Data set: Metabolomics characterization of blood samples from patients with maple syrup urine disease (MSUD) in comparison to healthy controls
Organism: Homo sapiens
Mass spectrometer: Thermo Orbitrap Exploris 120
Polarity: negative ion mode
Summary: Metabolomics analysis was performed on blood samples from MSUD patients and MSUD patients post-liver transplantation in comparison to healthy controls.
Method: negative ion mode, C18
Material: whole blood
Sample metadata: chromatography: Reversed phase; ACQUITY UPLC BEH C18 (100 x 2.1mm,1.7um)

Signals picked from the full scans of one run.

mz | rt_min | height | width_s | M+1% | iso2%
159.8592 | 2.13 | 1.2e6 | 56 | - | -
182.9465 | 2.13 | 5.5e5 | 31 | - | -
146.9696 | 2.13 | 5.4e5 | 49 | - | -
124.8902 | 2.13 | 3.3e5 | 36 | - | -
89.0071 | 2.14 | 7.2e5 | 2 | - | -
89.0384 | 2.14 | 8.5e5 | 2 | - | -
360.1409 | 2.14 | 8.2e5 | 12 | - | -
92.9269 | 2.14 | 1.8e6 | 1 | - | -
90.0266 | 2.15 | 1.8e6 | 5 | - | -
89.0201 | 2.15 | 3.6e5 | 2 | - | -
92.9269 | 2.16 | 1.8e6 | 7 | - | -
192.9753 | 2.16 | 6.6e5 | 75 | 17 | -
127.8692 | 2.16 | 3.3e5 | 34 | - | -
89.0201 | 2.17 | 3.9e5 | 6 | - | -
78.9581 | 2.18 | 2.1e6 | 1 | - | -
90.0270 | 2.18 | 1.5e6 | 3 | - | -
78.9581 | 2.20 | 2.1e6 | 1 | - | -
103.0390 | 2.20 | 6.9e5 | 38 | - | -
117.0183 | 2.22 | 6.2e5 | 47 | - | -
78.9579 | 2.23 | 1.8e6 | 4 | - | -
130.0863 | 2.26 | 1.8e6 | 2 | - | -
78.9579 | 2.29 | 1.5e6 | 1 | - | -
92.9269 | 2.29 | 1.4e6 | 25 | - | -
130.0867 | 2.31 | 1.7e6 | 1 | - | -
217.1189 | 2.32 | 5.7e5 | 12 | - | -
128.0343 | 2.33 | 1.4e6 | 41 | - | -
91.0190 | 2.34 | 6.2e5 | 1 | - | -
91.0183 | 2.35 | 6.6e5 | 4 | - | -
218.9818 | 2.35 | 3.5e5 | 41 | - | -
91.0193 | 2.37 | 5.5e5 | 2 | - | -
417.1622 | 2.38 | 1.3e6 | 12 | - | -
90.9873 | 2.38 | 5.6e5 | 2 | - | -
90.9994 | 2.39 | 3.7e5 | 5 | - | -
130.0863 | 2.39 | 1.8e6 | 2 | - | -
91.0045 | 2.39 | 8.1e5 | 1 | - | -
418.1658 | 2.40 | 2.9e5 | 11 | - | -
130.0864 | 2.42 | 1.8e6 | 4 | - | -
244.1300 | 2.42 | 6.6e5 | 11 | 13 | -
80.9738 | 2.45 | 1.2e6 | 9 | - | -
116.0707 | 2.48 | 5.7e5 | 14 | - | -
